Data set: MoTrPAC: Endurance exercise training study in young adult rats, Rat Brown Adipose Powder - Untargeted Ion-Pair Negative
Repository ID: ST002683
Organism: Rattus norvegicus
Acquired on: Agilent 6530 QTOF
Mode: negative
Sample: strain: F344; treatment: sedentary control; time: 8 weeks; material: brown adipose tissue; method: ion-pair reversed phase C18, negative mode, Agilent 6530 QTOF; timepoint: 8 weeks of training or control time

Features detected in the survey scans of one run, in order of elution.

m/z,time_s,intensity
368.077,147,8.3e3
388.052,147,7.5e3
765.279,147,3.9e3
308.046,147,3.5e3
589.114,147,3.5e3
519.247,147,3.4e3
517.040,147,3.3e3
643.173,147,3.3e3
588.213,147,3.3e3
688.186,147,3.0e3
402.159,147,3.0e3
200.056,147,2.9e3
670.215,147,2.9e3
512.085,147,2.6e3
294.095,148,8.5e3
461.123,148,5.0e3
111.020,148,4.9e3
430.078,148,4.7e3
617.114,148,4.4e3
464.038,148,3.8e3
676.234,148,3.7e3
535.110,148,3.6e3
625.200,148,3.5e3
599.141,148,2.9e3
543.199,148,2.5e3
370.080,149,1.1e4
99.926,149,1.1e4
115.921,149,7.0e3
470.055,149,6.0e3
376.098,149,5.3e3
118.928,149,4.7e3
478.141,149,4.3e3
623.132,149,4.0e3
499.068,149,3.6e3
458.102,149,3.4e3
572.100,149,3.4e3
472.126,149,3.2e3
345.991,149,3.1e3
505.084,149,2.4e3
360.998,150,1.4e4
487.132,150,1.2e4
452.082,150,8.7e3
100.933,150,7.7e3
546.041,150,4.5e3
534.081,150,4.4e3
446.066,150,4.1e3
552.058,150,3.9e3
382.982,150,3.8e3
554.128,150,3.6e3
628.042,150,3.4e3
699.115,150,3.1e3
710.050,150,2.4e3
359.003,151,1.3e4
325.065,151,1.1e4
401.051,151,6.5e3
441.006,151,5.9e3
423.033,151,4.3e3
407.068,151,4.2e3
416.017,151,3.1e3
528.068,151,3.0e3
483.054,152,3.2e3
523.006,152,2.7e3
443.000,152,2.5e3
474.967,154,6.7e3
456.995,154,6.0e3
398.982,155,8.2e3
463.012,155,8.1e3
480.985,155,7.5e3
236.972,155,6.4e3
638.972,155,4.0e3
545.014,155,3.1e3
621.000,155,2.9e3
143.991,155,2.7e3
267.934,155,2.4e3
732.928,155,2.4e3
141.017,156,1.3e4
158.939,156,6.9e3
511.951,156,2.9e3
510.937,156,2.9e3
505.000,156,2.7e3
534.926,156,2.4e3
529.923,156,2.3e3
299.006,157,1.3e4
482.983,157,3.6e3
249.980,157,3.0e3
580.983,157,3.0e3
381.009,158,1.1e4
556.971,158,8.3e3
538.997,158,4.9e3
422.998,158,4.4e3
574.947,158,4.0e3
305.023,158,3.2e3
318.975,158,3.0e3
494.938,158,2.9e3
296.900,158,2.8e3
492.949,158,2.7e3
510.933,158,2.7e3
656.951,158,2.7e3
396.876,158,2.5e3
410.938,158,2.5e3
476.965,158,3.7e3
598.957,158,3.4e3
576.940,158,3.4e3
374.993,159,7.7e3
392.965,159,6.1e3
316.979,159,6.0e3
516.955,159,4.7e3
498.983,159,4.1e3
400.979,159,3.9e3
232.869,159,3.8e3
416.977,159,3.6e3
394.962,159,3.1e3
387.026,159,3.0e3
534.921,159,2.6e3
370.918,159,2.3e3
347.946,159,2.3e3
514.956,161,2.4e3
805.986,179,9.6e3
966.002,179,5.5e3
1155.977,179,5.4e3
1035.938,179,4.9e3
1079.941,179,4.7e3
1062.018,179,4.0e3
1017.971,179,4.0e3
955.971,179,3.2e3
305.023,182,3.6e3
369.052,183,2.3e3
129.061,184,6.5e3
387.117,186,6.7e3
358.947,190,2.5e3
296.096,192,3.2e3
158.939,193,7.7e3
598.957,193,2.9e3
368.923,193,2.9e3
216.854,194,1.1e4
422.997,194,4.7e3
276.941,194,2.7e3
534.920,194,2.5e3
217.854,195,3.0e3
574.950,195,2.6e3
576.938,195,2.4e3
410.938,197,2.7e3
476.962,197,2.6e3
434.951,199,4.2e3
505.000,199,2.9e3
440.966,199,2.6e3
492.945,199,2.5e3
314.873,200,2.3e3
516.955,202,4.3e3
498.982,202,3.7e3
202.987,202,2.4e3
340.994,203,4.1e3
522.970,203,2.7e3
416.980,204,3.8e3
352.947,204,3.0e3
529.924,204,2.6e3
412.933,204,2.4e3
518.950,206,2.4e3
312.998,207,4.9e3
137.036,207,3.2e3
394.999,208,2.8e3
377.027,208,2.5e3
314.993,208,2.4e3
295.025,209,3.2e3
118.926,209,2.8e3
334.977,211,2.5e3
232.869,213,4.2e3
249.978,215,5.2e3
267.935,215,3.5e3
429.949,215,2.7e3
291.989,216,7.3e3
447.922,216,2.8e3
189.957,216,2.7e3
365.919,217,3.8e3
435.965,217,2.7e3
511.951,217,2.6e3
425.061,218,3.6e3
347.946,218,2.6e3
349.077,219,5.2e3
535.155,220,4.4e3
443.033,220,2.6e3
440.027,220,2.4e3
436.109,221,4.9e3
385.010,221,3.0e3
414.127,222,9.7e3
168.028,222,3.8e3
261.986,222,2.7e3
337.063,223,6.4e3
366.999,223,5.1e3
500.081,224,2.7e3
132.923,226,8.8e3
346.011,226,7.9e3
128.036,226,3.2e3
243.977,226,2.4e3
215.960,227,1.3e4
349.019,227,8.9e3
201.981,227,8.7e3
99.926,227,6.6e3
102.056,227,6.4e3
115.921,227,6.0e3
100.933,227,5.3e3
353.028,228,5.4e3
227.960,228,4.5e3
478.099,228,3.1e3
516.048,229,2.9e3
515.046,230,5.1e3
678.064,230,3.2e3
371.001,231,3.9e3
537.028,231,3.1e3
522.063,231,2.8e3
261.987,232,2.5e3
540.035,232,2.4e3
436.108,234,5.1e3
467.037,234,3.4e3
535.154,236,6.5e3
349.076,236,6.2e3
216.854,236,5.8e3
443.036,236,5.1e3
117.929,236,4.8e3
425.063,236,4.3e3
440.027,236,4.0e3
118.926,236,3.3e3
114.935,236,2.8e3
130.944,237,4.8e3
385.009,237,3.2e3
383.014,237,2.7e3
1037.931,238,4.2e3
511.952,239,2.6e3
159.940,239,2.6e3
516.955,240,3.6e3
422.995,240,3.3e3
381.009,241,4.7e3
232.869,241,3.3e3
463.013,241,2.6e3
299.006,242,6.5e3
316.979,242,4.7e3
318.975,242,2.5e3
374.992,243,4.7e3
498.982,243,3.7e3
416.978,243,3.5e3
556.970,243,3.4e3
455.994,243,2.5e3
234.976,244,1.2e4
392.965,244,5.0e3
529.925,244,3.9e3
480.986,244,3.7e3
340.994,244,3.3e3
574.949,244,2.8e3
434.950,244,2.8e3
410.939,244,2.5e3
492.944,244,2.5e3
141.017,245,7.9e3
251.974,245,2.4e3
474.968,246,4.2e3
244.014,248,4.0e3
232.975,248,2.3e3
456.995,250,2.8e3
353.963,252,2.5e3
267.935,253,5.0e3
347.946,253,3.8e3
289.081,253,2.7e3
447.069,253,2.7e3
398.982,254,5.1e3
365.067,254,2.7e3
124.008,255,6.3e3
429.950,255,4.2e3
447.921,255,3.7e3
158.939,256,1.1e4
189.957,256,3.2e3
386.988,259,2.6e3
282.084,259,2.4e3
231.955,260,6.3e3
229.998,260,3.9e3
200.972,260,2.6e3
324.998,260,2.4e3
132.030,261,1.3e4
436.052,261,5.4e3
303.014,261,5.0e3
115.921,261,2.9e3
442.069,261,2.6e3
415.123,261,2.4e3
287.050,262,9.1e3
317.979,262,6.6e3
320.988,262,4.5e3
472.998,262,2.5e3
266.946,266,1.2e4
335.049,268,1.3e4
373.026,268,4.4e3
325.010,268,3.2e3
300.952,268,2.9e3
124.013,268,2.7e3
357.031,268,2.7e3
389.020,268,2.4e3
197.032,269,1.3e4
364.965,269,3.3e3
166.012,269,3.2e3
466.984,269,2.7e3
342.983,270,3.5e3
380.958,270,2.8e3
122.000,271,2.5e3
435.967,272,2.6e3
341.001,272,2.5e3
423.002,273,2.9e3
365.135,274,4.8e3
381.009,276,4.2e3
398.981,277,4.6e3
511.951,277,2.9e3
456.995,277,2.5e3
416.978,277,2.4e3
529.926,278,4.0e3
474.967,278,3.8e3
374.992,278,3.6e3
516.956,278,2.9e3
556.969,278,2.9e3
498.984,278,2.4e3
394.962,278,2.4e3
574.946,279,2.3e3
337.927,282,3.0e3
609.098,282,3.0e3
552.975,282,2.4e3
322.061,283,1.1e4
246.075,283,9.2e3
509.122,283,5.7e3
451.114,283,4.8e3
524.087,283,4.2e3
503.007,283,4.1e3
550.149,283,4.1e3
372.992,283,4.0e3
504.039,283,3.8e3
485.034,283,3.0e3
328.077,283,2.8e3
397.046,283,2.7e3
103.921,283,2.6e3
509.029,283,2.4e3
436.149,283,2.4e3
454.122,283,2.3e3
337.025,284,1.3e4
500.001,284,9.2e3
404.064,284,7.5e3
340.034,284,7.3e3
427.119,284,7.1e3
445.092,284,6.3e3
527.094,284,5.0e3
422.037,284,4.7e3
532.177,284,4.6e3
173.962,284,4.5e3
419.030,284,4.2e3
360.162,284,3.6e3
614.179,284,3.4e3
502.104,284,3.3e3
547.141,284,3.2e3
173.102,284,3.1e3
486.066,284,2.8e3
585.010,284,2.7e3
632.151,284,2.6e3
398.093,284,2.6e3
498.020,285,3.8e3
501.022,285,3.6e3
433.136,285,3.2e3
280.013,285,3.1e3
582.013,285,2.9e3
342.029,285,2.8e3
303.989,285,2.7e3
577.018,285,2.6e3
580.024,285,2.6e3
480.050,285,2.6e3
512.987,285,2.5e3
495.014,285,2.4e3
297.010,285,2.4e3
124.008,286,4.5e3
373.992,286,2.7e3
118.925,289,4.1e3
476.961,291,2.3e3
410.939,299,2.7e3
569.103,300,1.2e4
660.054,300,4.8e3
975.207,301,1.2e4
365.919,301,9.4e3
286.060,301,4.5e3
429.949,301,4.4e3
603.041,301,4.4e3
367.915,301,4.2e3
585.072,301,2.8e3
657.947,301,2.3e3
234.976,302,1.3e4
383.114,302,1.1e4
645.089,302,6.1e3
997.189,302,4.8e3
627.017,302,3.4e3
207.967,302,2.4e3
347.946,303,5.0e3
392.965,303,4.4e3
774.168,303,3.4e3
189.957,304,5.1e3
491.964,304,2.3e3
232.869,305,3.0e3
353.962,305,2.4e3
531.921,306,2.8e3
605.910,306,2.4e3
574.947,307,2.4e3
